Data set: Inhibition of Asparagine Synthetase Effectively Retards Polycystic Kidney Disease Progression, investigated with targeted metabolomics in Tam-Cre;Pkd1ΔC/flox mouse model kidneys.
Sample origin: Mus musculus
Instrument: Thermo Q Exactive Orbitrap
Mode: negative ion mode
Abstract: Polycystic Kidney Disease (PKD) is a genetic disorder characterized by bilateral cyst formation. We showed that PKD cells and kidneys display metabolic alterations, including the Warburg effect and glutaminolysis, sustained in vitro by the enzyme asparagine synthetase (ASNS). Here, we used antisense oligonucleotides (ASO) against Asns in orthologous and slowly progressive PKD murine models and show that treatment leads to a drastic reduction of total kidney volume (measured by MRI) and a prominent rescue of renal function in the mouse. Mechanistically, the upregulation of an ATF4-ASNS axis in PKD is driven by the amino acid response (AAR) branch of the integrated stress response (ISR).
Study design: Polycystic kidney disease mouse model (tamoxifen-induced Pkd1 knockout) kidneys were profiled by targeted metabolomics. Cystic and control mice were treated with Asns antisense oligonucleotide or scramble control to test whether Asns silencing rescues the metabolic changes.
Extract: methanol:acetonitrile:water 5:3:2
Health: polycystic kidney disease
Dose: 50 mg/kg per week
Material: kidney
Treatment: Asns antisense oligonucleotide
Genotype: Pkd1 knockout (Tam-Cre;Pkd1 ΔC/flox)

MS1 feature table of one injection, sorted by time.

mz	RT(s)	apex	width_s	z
187.010	99	3.9e5	2	-
194.906	99	2.5e5	7	-
121.030	99	1.0e5	3	-
98.025	99	3.1e5	2	-
97.041	99	1.9e5	2	-
115.051	100	3.2e5	3	-
201.026	100	6.6e5	3	-
99.020	100	1.4e5	2	-
187.010	102	3.9e5	2	-
115.051	102	3.3e5	4	1
98.025	102	3.2e5	15	-
72.009	102	2.0e5	14	-
99.020	102	1.4e5	1	-
75.009	102	3.1e5	5	1
89.024	102	1.9e5	6	-
201.026	102	7.0e5	2	-
68.014	102	2.5e5	8	-
172.994	103	1.6e5	7	-
86.025	104	1.8e5	10	-
99.020	104	1.4e5	13	-
69.009	104	1.2e5	9	-
115.051	104	3.1e5	16	-
97.041	104	2.2e5	11	-
95.025	104	9.4e4	7	-
250.072	104	7.7e4	1	-
336.073	104	7.4e4	1	-
230.013	104	3.5e5	1	1
443.167	104	3.1e5	1	1
177.968	104	2.2e5	41	-
457.183	104	9.5e4	1	-
308.117	104	8.0e4	1	-
275.023	104	7.9e4	2	-
227.997	104	7.3e4	1	-
414.141	104	5.9e4	1	-
520.086	105	2.4e5	1	2
124.052	105	7.5e4	15	-
188.972	105	6.9e4	12	-
371.135	105	6.0e4	2	-
295.130	105	2.5e5	1	1
334.133	105	2.3e5	1	1
252.088	105	1.8e5	2	-
238.913	105	8.6e4	4	-
365.197	105	8.0e4	2	-
242.049	105	7.6e4	1	-
222.956	105	6.7e4	56	-
249.124	105	6.1e4	1	-
404.193	105	5.5e5	1	1
230.997	105	4.3e5	1	-
247.028	105	2.3e5	1	-
429.083	105	2.0e5	1	-
218.997	105	1.3e5	2	-
214.108	105	1.2e5	1	-
278.107	105	7.7e4	1	-
272.060	105	7.4e4	1	-
248.006	105	7.4e4	1	-
304.122	105	6.7e4	1	-
184.098	105	6.0e4	2	-
110.036	105	6.0e4	55	-
228.124	105	5.9e4	2	-
176.970	105	5.8e4	58	-
260.023	106	6.5e5	1	-
172.098	106	4.7e5	1	-
228.010	106	2.7e5	1	-
401.182	106	2.5e5	2	1
399.166	106	2.5e5	2	1
200.995	106	2.3e5	1	-
433.114	106	2.2e5	1	1
455.069	106	2.2e5	1	-
345.155	106	2.1e5	2	-
549.161	106	1.7e5	1	-
109.041	106	1.6e5	7	-
325.093	106	1.6e5	1	-
317.124	106	1.3e5	1	-
277.069	106	9.4e4	1	-
227.140	106	8.2e4	1	-
207.994	106	7.9e4	1	-
91.030	106	7.2e4	8	-
165.019	106	6.5e4	1	-
261.044	106	6.4e5	1	-
243.992	106	4.7e5	1	-
202.051	106	3.2e5	1	1
291.054	106	2.9e5	1	-
221.958	106	2.5e5	57	-
431.098	106	2.0e5	1	1
172.994	106	1.3e5	3	-
271.070	106	1.3e5	1	-
210.994	106	1.2e5	1	-
375.166	106	1.1e5	1	-
201.113	106	1.1e5	4	-
240.124	106	1.1e5	2	-
273.098	106	8.0e4	1	-
277.129	106	7.5e4	1	-
96.960	106	6.6e4	2	-
74.025	106	3.4e5	23	-
106.041	106	2.6e5	5	-
79.957	106	1.5e5	1	-
403.197	106	1.4e5	2	-
263.140	106	1.0e5	2	-
430.208	106	1.0e5	2	-
415.161	106	9.3e4	2	-
189.007	106	8.9e4	34	-
82.030	106	8.1e4	55	-
279.990	106	7.9e4	1	-
212.999	106	6.5e4	1	-
397.150	106	6.3e4	1	-
233.984	106	6.1e4	1	-
387.202	106	5.3e5	1	1
219.124	106	3.5e5	1	-
447.093	106	3.3e5	1	-
275.096	106	2.6e5	1	-
243.171	106	1.8e5	2	-
433.208	106	1.7e5	2	-
445.078	106	1.6e5	1	-
317.034	106	1.5e5	1	-
301.039	106	1.4e5	1	-
263.023	106	1.1e5	1	-
263.150	106	1.1e5	1	-
242.013	106	1.0e5	1	-
205.108	106	8.7e4	1	-
248.093	106	8.5e4	1	-
262.112	106	8.4e4	1	-
359.135	106	7.2e4	3	-
321.156	106	6.9e4	2	-
100.004	106	6.0e4	1	-
242.140	107	4.4e5	2	1
383.171	107	2.8e5	1	1
261.134	107	2.5e5	1	-
289.166	107	2.3e5	2	-
186.114	107	2.0e5	1	-
275.060	107	2.0e5	1	-
477.177	107	1.7e5	1	-
245.093	107	1.5e5	1	-
266.140	107	1.3e5	2	-
331.061	107	1.1e5	1	-
347.171	107	1.0e5	2	-
352.144	107	7.8e4	1	-
175.025	107	6.1e4	3	-
385.187	107	5.4e5	1	1
263.059	107	3.4e5	1	-
216.124	107	2.2e5	1	-
259.028	107	2.2e5	1	-
245.139	107	2.1e5	4	-
316.122	107	1.8e5	1	-
293.016	107	1.6e5	1	-
261.125	107	1.6e5	1	-
361.150	107	1.6e5	2	1
179.065	107	1.5e5	2	-
347.135	107	6.9e4	3	-
189.113	107	6.7e4	1	-
249.117	107	6.3e4	2	-
357.141	107	3.3e5	2	-
277.166	107	2.8e5	1	-
435.224	107	2.6e5	2	1
306.138	107	2.5e5	1	-
391.197	107	1.6e5	2	-
320.154	107	1.5e5	1	-
334.133	107	1.2e5	1	-
198.114	107	9.8e4	2	-
319.122	107	8.2e4	1	-
292.123	107	8.0e4	3	-
144.923	107	6.5e4	6	-
244.155	107	6.4e4	3	-
348.149	107	5.9e4	3	-
336.149	107	6.9e5	1	1
326.088	107	4.3e5	1	-
473.145	107	3.5e5	1	-
433.114	107	3.5e5	1	-
387.166	107	3.0e5	2	1
347.208	107	3.0e5	1	-
318.138	107	1.6e5	1	-
157.087	107	1.4e5	11	-
277.156	107	1.3e5	1	-
345.171	107	1.2e5	1	-
378.159	107	1.2e5	2	-
100.934	107	1.2e5	9	-
174.955	107	1.2e5	8	-
284.150	107	1.0e5	2	-
461.239	107	9.1e4	2	-
327.145	107	9.0e4	1	-
379.213	107	8.1e4	2	-
203.129	107	8.1e4	2	-
447.224	107	7.9e4	3	-
231.124	107	6.7e4	2	-
317.197	107	6.7e4	2	-
389.145	107	6.2e4	2	-
113.024	107	6.1e4	14	-
425.182	107	6.1e4	2	-
168.989	108	7.2e5	1	-
273.171	108	6.5e5	1	-
371.157	108	5.9e5	2	1
335.023	108	4.7e5	1	-
212.979	108	4.1e5	1	-
329.161	108	3.7e5	1	-
215.083	108	3.2e5	1	-
271.155	108	2.9e5	2	-
215.129	108	2.9e5	2	-
186.073	108	2.7e5	2	-
375.131	108	2.2e5	1	-
287.150	108	2.1e5	2	-
381.102	108	1.8e5	1	-
